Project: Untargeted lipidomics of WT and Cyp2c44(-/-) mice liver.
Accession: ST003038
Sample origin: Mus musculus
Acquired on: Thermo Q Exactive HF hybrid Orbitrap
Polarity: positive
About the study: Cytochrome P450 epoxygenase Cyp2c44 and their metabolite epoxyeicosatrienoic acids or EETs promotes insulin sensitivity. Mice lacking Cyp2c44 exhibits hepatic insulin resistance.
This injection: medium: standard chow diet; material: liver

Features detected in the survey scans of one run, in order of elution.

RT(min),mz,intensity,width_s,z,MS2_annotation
9.72,968.770,2.5e8,8,1,TG 60:12; C63H98O6 [M+NH4]+
9.72,790.693,4.8e7,6,1,TG 46:3; C49H88O6 [M+NH4]+
9.74,842.725,7.7e7,9,1,TG 50:5; C53H92O6 [M+NH4]+
9.74,1472.037,1.7e7,6,1,
9.74,1497.048,9.9e6,6,1,
9.77,868.740,1.7e8,8,1,
9.77,906.756,3.6e7,5,1,TG 55:8; C58H96O6 [M+NH4]+
9.77,830.725,2.8e7,4,1,TG 49:4; C52H92O6 [M+NH4]+
9.77,932.771,1.7e7,6,1,TG 57:9; C60H98O6 [M+NH4]+
9.77,856.741,1.5e7,5,1,TG 51:5; C54H94O6 [M+NH4]+
9.78,970.784,1.9e8,7,1,
9.78,892.798,1.0e7,4,1,
9.80,894.756,3.8e8,9,1,
9.83,946.785,4.4e8,6,1,
9.83,844.740,1.6e8,7,1,TG 50:4; C53H94O6 [M+NH4]+
9.83,792.709,5.2e7,6,1,
9.85,920.772,1.1e9,5,1,
9.85,818.724,7.8e7,7,1,
9.87,870.756,4.2e8,8,1,TG 52:5; C55H96O6 [M+NH4]+
9.88,948.799,1.6e8,13,1,
9.88,884.772,3.2e7,5,1,
9.88,908.771,2.4e7,7,1,TG 55:7; C58H98O6 [M+NH4]+
9.88,832.740,2.4e7,5,1,TG 49:3; C52H94O6 [M+NH4]+
9.88,998.816,2.2e7,5,1,TG 62:11; C65H104O6 [M+NH4]+
9.88,806.725,1.3e7,5,1,C50H96NO6+
9.88,882.757,1.2e7,10,1,TG 53:6; C56H96O6 [M+NH4]+
9.90,896.771,8.4e8,9,1,TG 54:6; C57H98O6 [M+NH4]+
9.90,858.756,5.4e7,5,1,TG 51:4; C54H96O6 [M+NH4]+
9.90,934.787,2.2e7,5,1,TG 57:8; C60H100O6 [M+NH4]+
9.92,973.805,5.0e7,5,1,
9.93,898.786,7.0e8,9,1,TG 54:5; C57H100O6 [M+NH4]+
9.95,846.756,2.2e8,7,1,TG 50:3; C53H96O6 [M+NH4]+
9.96,872.772,1.0e9,6,1,
9.96,794.725,1.1e7,6,1,
9.98,820.740,7.4e7,6,1,TG 48:2; C51H94O6 [M+NH4]+
9.99,950.815,1.5e8,5,1,TG 58:7; C61H104O6 [M+NH4]+
9.99,976.832,2.1e7,6,1,TG 60:8; C63H106O6 [M+NH4]+
9.99,910.786,1.5e7,11,1,
10.01,924.801,5.2e8,5,1,
10.01,860.772,1.2e8,4,1,
10.01,886.787,8.6e7,4,1,TG 53:4; C56H100O6 [M+NH4]+
10.01,834.756,4.8e7,4,1,C52H100NO6+
10.01,936.802,1.9e7,4,1,
10.01,912.801,1.5e7,5,1,TG 55:5; C58H102O6 [M+NH4]+
10.05,900.801,6.6e8,5,1,
10.06,874.787,1.2e9,6,1,
10.08,829.800,1.4e7,6,1,
10.10,848.772,5.0e8,5,1,TG 50:2; C53H98O6 [M+NH4]+
10.10,822.756,4.8e7,5,1,TG 48:1; C51H96O6 [M+NH4]+
10.10,1053.931,9.8e6,5,1,
10.11,952.832,7.2e7,4,1,TG 58:6; C61H106O6 [M+NH4]+
10.11,914.818,2.6e7,5,1,TG 55:4; C58H104O6 [M+NH4]+
10.11,714.619,2.0e7,4,1,CE 22:6; C49H76O2 [M+NH4]+
10.11,978.848,1.5e7,7,1,TG 60:7; C63H108O6 [M+NH4]+
10.13,926.818,2.8e8,4,1,TG 56:5; C59H104O6 [M+NH4]+
10.13,888.803,1.5e8,4,1,TG 53:3; C56H102O6 [M+NH4]+
10.13,862.788,1.5e8,4,1,
10.13,836.772,4.4e7,4,1,
10.15,778.766,1.2e7,5,1,C50H96O4 [M+NH4]+
10.16,902.818,6.9e8,5,1,
10.18,876.803,1.2e9,6,1,TG 52:2; C55H102O6 [M+NH4]+
10.20,850.788,4.9e8,5,1,
10.23,824.772,8.6e7,5,1,
10.23,916.834,4.2e7,4,1,C58H110NO6+
10.23,954.848,3.5e7,4,1,
10.24,890.819,1.4e8,4,1,TG 53:2; C56H104O6 [M+NH4]+
10.24,864.804,1.0e8,4,1,TG 51:1; C54H102O6 [M+NH4]+
10.24,860.809,2.9e7,5,1,C55H102O5 [M+NH4]+
10.24,886.824,1.0e7,5,1,
10.26,369.351,2.4e8,3,1,C27H45+
10.26,666.619,2.2e8,3,1,CE 18:2; C45H76O2 [M+NH4]+
10.26,1315.201,8.3e7,3,1,C90H156NO4+
10.26,956.863,4.0e7,6,1,
10.26,834.793,2.0e7,3,1,
10.26,1289.186,1.6e7,3,1,
10.26,838.788,1.5e7,5,1,TG 49:0; C52H100O6 [M+NH4]+
10.27,930.849,2.2e8,4,1,
10.29,904.834,6.0e8,5,1,
10.30,878.819,5.9e8,5,1,
10.30,541.461,1.9e7,7,1,C36H61O3+
10.30,523.450,1.1e7,11,1,C36H59O2+
10.32,852.804,1.2e8,4,1,
10.34,918.850,3.0e7,4,1,
10.35,862.825,6.6e7,4,1,C55H104O5 [M+NH4]+
10.35,892.834,3.9e7,4,1,TG 53:1; C56H106O6 [M+NH4]+
10.35,888.840,2.2e7,4,1,
10.35,984.895,1.1e7,5,1,
10.37,836.809,6.0e7,4,1,C53H102O5 [M+NH4]+
10.37,958.880,4.3e7,4,1,
10.38,932.866,1.0e8,4,1,
10.38,1326.276,4.8e7,4,1,
10.38,675.679,2.4e7,4,1,
10.38,1333.319,1.3e7,3,1,
10.38,810.793,1.2e7,4,1,
10.39,369.351,3.5e8,4,1,C27H45+
10.39,668.635,5.3e7,4,1,CE 18:1; C45H78O2 [M+NH4]+
10.39,1319.233,5.0e7,3,1,
10.41,906.851,1.5e8,4,1,
10.41,1293.217,3.3e7,4,1,
10.41,1300.261,1.2e7,3,1,
10.42,880.835,4.9e7,4,1,
10.42,1267.202,1.2e7,4,1,
10.45,916.871,2.4e7,4,1,
10.47,864.841,6.4e7,5,1,C55H106O5 [M+NH4]+
10.47,890.856,4.1e7,5,1,C57H112NO5+
10.47,986.912,1.4e7,5,1,TG 60:3; C63H116O6 [M+NH4]+
10.49,960.897,3.2e7,5,1,TG 58:2; C61H114O6 [M+NH4]+
10.50,934.882,3.5e7,5,1,
10.50,838.825,2.5e7,4,1,
10.52,908.866,1.1e7,5,1,TG 54:0; C57H110O6 [M+NH4]+
10.55,918.887,2.9e7,5,1,
10.55,1195.124,2.2e7,4,1,
10.55,369.352,1.8e7,5,1,C27H45+
10.55,944.902,1.1e7,5,1,
10.55,447.347,1.0e7,127,-,
10.59,892.872,3.7e7,5,1,
10.60,866.856,2.0e7,4,1,
10.66,1263.185,4.6e7,5,1,
10.66,946.917,9.7e6,4,1,
10.67,1092.967,9.9e6,5,1,
10.69,1066.953,1.7e8,5,1,
10.69,920.903,1.0e7,5,1,C59H118NO5+
10.78,1331.248,3.2e7,4,1,
10.78,202.216,1.4e7,143,1,C12H28NO+
10.82,1094.983,2.3e7,6,1,
10.95,1066.953,7.4e7,5,1,
11.04,758.571,1.3e7,112,1,PC 34:2; C42H80NO8P [M+H]+
11.99,237.083,1.6e7,106,-,
12.16,876.802,1.1e7,5,1,
12.20,441.453,1.4e7,5,1,
12.20,469.484,1.2e7,5,1,
12.22,261.229,1.0e7,19,1,C12H29N4O2+
